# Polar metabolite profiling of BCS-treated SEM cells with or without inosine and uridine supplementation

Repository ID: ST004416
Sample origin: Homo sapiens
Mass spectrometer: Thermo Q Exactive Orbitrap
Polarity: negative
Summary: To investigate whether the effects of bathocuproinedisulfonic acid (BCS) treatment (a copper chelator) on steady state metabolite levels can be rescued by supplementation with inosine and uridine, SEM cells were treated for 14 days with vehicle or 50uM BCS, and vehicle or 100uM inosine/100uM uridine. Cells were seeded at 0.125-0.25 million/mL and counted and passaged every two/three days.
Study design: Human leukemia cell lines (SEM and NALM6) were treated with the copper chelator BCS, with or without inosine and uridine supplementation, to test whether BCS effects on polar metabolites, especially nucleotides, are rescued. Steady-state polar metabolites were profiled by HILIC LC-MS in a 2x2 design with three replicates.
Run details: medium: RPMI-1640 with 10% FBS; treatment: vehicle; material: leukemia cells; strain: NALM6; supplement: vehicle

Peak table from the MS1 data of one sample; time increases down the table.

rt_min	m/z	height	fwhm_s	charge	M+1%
6.70	401.057	7.7e5	28	1	13
6.70	377.072	2.2e5	21	-	-
6.70	389.073	2.0e5	14	-	-
6.70	391.088	1.8e5	27	-	-
6.70	319.067	1.0e5	9	-	-
6.72	88.004	1.6e6	34	-	-
6.72	226.997	1.5e6	17	1	9
6.72	413.074	5.7e5	8	-	-
6.72	405.085	5.6e5	19	1	19
6.72	449.074	5.6e5	25	-	-
6.72	394.068	4.8e5	9	-	-
6.72	377.053	4.2e5	20	-	-
6.72	379.069	3.9e5	16	-	-
6.72	248.046	3.7e5	21	-	-
6.72	465.105	2.5e5	9	-	-
6.72	111.021	2.1e5	20	-	-
6.72	410.075	2.1e5	9	-	-
6.72	263.041	2.0e5	27	-	-
6.72	383.101	1.6e5	5	-	-
6.72	509.095	1.3e5	9	-	-
6.72	432.083	1.3e5	12	-	-
6.72	210.984	1.3e5	8	-	-
6.72	387.078	1.2e5	5	-	-
6.72	144.008	1.2e5	9	-	-
6.74	433.079	5.4e5	15	-	-
6.74	399.095	3.9e5	8	-	-
6.74	351.074	3.6e5	14	-	-
6.74	323.079	2.9e5	13	-	-
6.74	334.058	2.2e5	13	-	-
6.74	641.017	2.0e5	12	-	-
6.74	393.049	1.9e5	17	-	-
6.74	361.077	1.7e5	25	-	-
6.74	359.048	1.6e5	9	-	-
6.74	230.067	1.6e5	15	-	-
6.74	409.079	1.6e5	17	-	-
6.74	132.869	1.4e5	6	-	-
6.74	439.090	1.3e5	14	-	-
6.76	353.053	1.5e6	65	-	-
6.76	365.053	1.4e6	12	-	-
6.76	277.037	1.1e6	14	1	15
6.76	366.073	1.1e6	13	-	-
6.76	378.048	6.0e5	13	-	-
6.76	495.079	3.5e5	59	-	-
6.76	364.057	3.0e5	10	-	-
6.76	383.064	2.6e5	12	-	-
6.76	467.085	2.5e5	24	-	-
6.76	351.038	2.4e5	12	-	-
6.76	379.033	2.1e5	13	-	-
6.76	267.072	2.0e5	12	-	-
6.76	321.064	1.5e5	14	-	-
6.76	199.171	1.5e5	16	-	-
6.76	72.993	1.3e5	19	-	-
6.76	475.053	1.2e5	16	-	-
6.78	167.022	1.1e6	14	-	-
6.78	369.084	5.6e5	9	-	-
6.78	276.041	2.7e5	10	-	-
6.78	450.078	1.5e5	13	-	-
6.78	239.004	1.4e5	16	-	-
6.78	82.030	1.3e5	14	-	-
6.78	91.022	1.1e5	7	-	-
6.78	118.006	9.8e4	8	-	-
6.80	249.043	1.4e6	27	1	13
6.80	338.078	1.1e6	13	-	-
6.80	477.069	5.3e5	51	-	-
6.80	201.053	4.7e5	14	-	-
6.80	212.076	4.0e5	76	-	-
6.80	664.119	2.8e5	17	-	-
6.80	380.064	2.5e5	22	-	-
6.80	368.088	1.9e5	9	-	-
6.80	232.051	1.7e5	14	-	-
6.80	112.005	1.7e5	66	-	-
6.80	100.012	1.5e5	6	-	-
6.82	366.057	1.9e5	8	-	-
6.82	363.094	1.8e5	20	-	-
6.82	335.016	1.7e5	10	-	-
6.82	234.062	1.7e5	13	-	-
6.82	448.078	1.7e5	21	-	-
6.84	135.026	9.5e5	6	-	-
6.84	233.048	6.3e5	14	-	-
6.84	163.081	4.4e5	5	-	-
6.84	141.021	4.0e5	13	-	-
6.84	183.014	3.3e5	23	-	-
6.84	98.025	2.9e5	76	-	-
6.84	153.032	2.8e5	66	-	-
6.84	129.032	2.0e5	24	-	-
6.84	340.204	2.0e5	28	-	-
6.84	85.009	1.9e5	28	-	-
6.84	190.032	1.0e5	8	-	-
6.86	308.067	1.8e6	16	-	-
6.86	163.018	1.2e6	10	-	-
6.86	338.062	9.3e5	24	1	23
6.86	163.016	4.0e5	22	-	-
6.86	367.974	1.9e5	27	-	-
6.86	336.327	1.4e5	15	-	-
6.88	135.023	4.3e5	16	-	-
6.88	101.005	4.2e5	13	-	-
6.88	377.034	2.8e5	35	-	-
6.88	293.069	2.8e5	28	-	-
6.88	81.046	2.2e5	21	-	-
6.88	357.068	2.1e5	12	-	-
6.90	211.002	1.1e6	15	-	-
6.90	135.073	7.9e5	14	-	-
6.90	163.082	6.9e5	16	-	-
6.90	134.989	5.6e5	9	-	-
6.90	356.055	4.4e5	28	-	-
6.90	162.969	4.3e5	10	-	-
6.90	352.057	4.3e5	59	-	-
6.90	157.013	3.6e5	29	-	-
6.90	103.032	2.3e5	14	-	-
6.90	441.089	2.1e5	15	-	-
6.90	351.056	1.9e5	21	-	-
6.90	212.974	1.5e5	17	-	-
6.92	325.185	1.2e6	72	-	-
6.92	299.062	1.0e6	15	-	-
6.92	329.073	4.9e5	13	-	-
6.92	297.153	3.6e5	40	-	-
6.92	325.058	3.0e5	27	-	-
6.92	558.999	2.6e5	12	-	-
6.92	354.057	2.2e5	45	-	-
6.92	543.029	2.0e5	8	-	-
6.92	76.764	1.8e5	24	-	-
6.92	83.762	1.7e5	30	-	-
6.92	152.037	1.7e5	31	-	-
6.92	114.021	1.7e5	40	-	-
6.92	102.976	1.6e5	9	-	-
6.92	284.267	1.3e5	16	-	-
6.92	319.994	1.3e5	13	-	-
6.94	263.058	1.8e6	25	1	14
6.94	487.040	1.1e6	12	1	21
6.94	313.023	9.6e5	14	-	-
6.94	418.996	4.8e5	12	-	-
6.94	459.044	3.9e5	12	-	-
6.94	106.997	3.1e5	16	-	-
6.94	353.037	2.9e5	24	-	-
6.94	394.009	2.7e5	20	-	-
6.94	397.008	2.0e5	14	-	-
6.94	153.994	1.7e5	8	-	-
6.95	117.021	1.5e6	32	-	-
6.95	316.991	1.3e6	16	-	-
6.95	73.029	3.3e5	16	-	-
6.95	121.031	2.9e5	79	-	-
6.95	338.052	2.6e5	18	-	-
6.95	354.068	2.0e5	12	-	-
6.95	227.202	1.6e5	13	-	-
6.97	71.014	1.3e6	21	-	-
6.97	135.038	7.2e5	14	-	-
6.97	446.990	5.1e5	18	-	-
6.97	262.062	4.2e5	8	-	-
6.97	320.063	2.6e5	16	-	-
6.97	185.008	2.3e5	13	-	-
6.97	256.237	2.2e5	33	-	-
6.97	193.009	1.7e5	24	-	-
6.99	349.039	1.7e6	21	-	-
6.99	163.020	1.2e6	16	-	-
6.99	515.034	8.3e5	13	-	-
6.99	373.062	4.5e5	18	-	-
6.99	163.037	4.3e5	20	-	-
6.99	103.008	4.0e5	15	-	-
6.99	247.027	3.2e5	28	-	-
6.99	291.083	1.9e5	36	-	-
6.99	352.069	1.8e5	54	-	-
6.99	127.022	1.4e5	25	-	-
7.01	163.040	3.4e5	16	-	-
7.01	290.057	3.0e5	32	-	-
7.01	135.042	2.9e5	18	-	-
7.01	310.056	2.4e5	21	-	-
7.01	365.012	2.3e5	14	-	-
7.01	109.042	2.2e5	21	-	-
7.01	376.050	2.1e5	35	-	-
7.01	278.048	2.0e5	23	-	-
7.01	215.020	1.9e5	6	-	-
7.01	205.160	1.7e5	62	-	-
7.03	179.057	4.0e5	23	-	-
7.03	163.012	3.2e5	18	-	-
7.03	116.984	3.1e5	48	-	-
7.03	353.090	1.9e5	23	-	-
7.05	174.014	9.6e5	27	-	-
7.05	162.971	7.2e5	15	-	-
7.05	134.990	6.3e5	14	-	-
7.05	370.016	3.2e5	13	-	-
7.05	279.037	3.0e5	10	-	-
7.05	102.977	2.7e5	13	-	-
7.05	312.172	2.1e5	72	-	-
7.05	306.906	1.9e5	13	-	-
7.05	143.109	1.9e5	25	-	-
7.07	189.041	1.1e6	31	-	-
7.07	334.882	2.1e5	15	-	-
7.07	535.052	1.8e5	9	-	-
7.07	377.072	1.7e5	10	-	-
7.07	351.074	1.7e5	14	-	-
7.07	74.025	1.5e5	21	-	-
7.07	165.033	1.4e5	7	-	-
7.07	278.929	1.4e5	5	-	-
7.07	184.962	1.3e5	7	-	-
7.09	291.053	9.3e5	30	-	-
7.09	339.200	6.4e5	75	-	-
7.09	135.039	4.1e5	24	-	-
7.09	81.046	1.9e5	9	-	-
7.09	307.187	1.5e5	8	-	-
7.09	116.037	1.2e5	15	-	-
